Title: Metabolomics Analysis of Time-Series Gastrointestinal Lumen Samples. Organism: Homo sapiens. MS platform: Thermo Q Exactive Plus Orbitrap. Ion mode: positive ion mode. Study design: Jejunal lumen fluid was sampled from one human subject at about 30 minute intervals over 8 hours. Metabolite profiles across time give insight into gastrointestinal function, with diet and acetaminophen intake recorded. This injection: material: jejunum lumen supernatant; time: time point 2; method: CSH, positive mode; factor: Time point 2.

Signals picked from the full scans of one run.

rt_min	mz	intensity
9.98	252.2330	8.9e4
9.98	548.4693	8.7e4
9.98	214.0552	7.5e4
9.99	196.2207	1.0e5
10.00	196.1804	1.8e5
10.00	215.1058	1.2e5
10.00	624.8501	1.1e5
10.00	217.0988	8.6e4
10.01	310.2387	1.1e5
10.03	237.0767	1.7e5
10.03	478.8454	1.5e5
10.03	854.8296	9.5e4
10.04	566.8904	1.5e5
10.04	352.2471	1.4e5
10.04	534.4532	1.1e5
10.05	158.0353	1.4e5
10.05	268.2278	1.1e5
10.05	401.3750	9.8e4
10.05	159.0271	1.3e5
10.07	142.0042	3.8e5
10.07	158.0199	1.4e5
10.07	196.1216	9.1e4
10.07	350.2315	8.9e4
10.08	214.1161	2.0e5
10.08	922.7743	1.4e5
10.08	161.0268	1.0e5
10.08	196.1599	1.8e5
10.08	257.1691	8.9e4
10.09	128.9539	9.9e4
10.09	132.1388	9.8e4
10.09	449.1556	9.1e4
10.09	278.2490	8.7e4
10.10	304.2622	1.8e5
10.10	196.1190	1.1e5
10.10	776.8128	1.0e5
10.11	341.3177	1.4e5
10.11	280.1637	7.8e4
10.11	158.0635	1.1e5
10.12	378.2991	1.4e5
10.12	760.8241	9.3e4
10.12	379.9179	8.8e4
10.13	142.0043	3.7e5
10.14	183.1944	1.3e5
10.14	398.8990	1.2e5
10.14	157.9907	9.2e4
10.14	186.0540	8.3e4
10.15	354.8957	1.5e5
10.17	214.9574	1.6e5
10.17	234.1161	9.6e4
10.18	214.0678	1.8e5
10.18	196.1593	1.5e5
10.18	922.7753	1.1e5
10.18	145.0178	1.0e5
10.19	198.1775	2.9e5
10.19	321.2606	1.4e5
10.19	142.1595	1.1e5
10.20	214.1128	1.9e5
10.20	252.2330	7.7e4
10.21	196.1810	1.7e5
10.22	291.2440	1.5e5
10.22	214.0611	1.1e5
10.22	214.1161	1.0e5
10.22	264.9296	9.1e4
10.22	223.2173	8.1e4
10.23	214.1222	1.3e5
10.23	186.0542	8.5e4
10.23	310.2387	1.3e5
10.23	431.2395	1.0e5
10.24	160.0149	1.2e5
10.24	877.7281	9.1e4
10.27	180.1025	1.4e5
10.27	566.8903	1.3e5
10.27	360.3250	9.3e4
10.28	422.3276	1.2e5
10.29	160.0317	1.1e5
10.29	214.1163	1.1e5
10.30	196.1598	1.7e5
10.30	158.0199	1.3e5
10.30	372.0480	9.6e4
10.31	214.0644	1.7e5
10.31	167.1549	1.5e5
10.32	321.2607	1.3e5
10.32	227.9561	1.0e5
10.33	268.2279	1.0e5
10.33	197.1682	9.9e4
10.33	181.1705	1.0e5
10.34	524.8454	9.5e4
10.35	350.2555	1.4e5
10.35	215.1058	1.3e5
10.35	302.1417	1.2e5
10.36	214.1197	1.0e5
10.36	183.1945	9.4e4
10.36	256.0472	9.3e4
10.36	379.9178	9.1e4
10.36	196.2221	8.7e4
10.36	198.1968	1.4e5
10.37	215.0360	8.6e4
10.38	220.0518	1.7e5
10.38	187.1269	1.3e5
10.38	217.0987	1.0e5
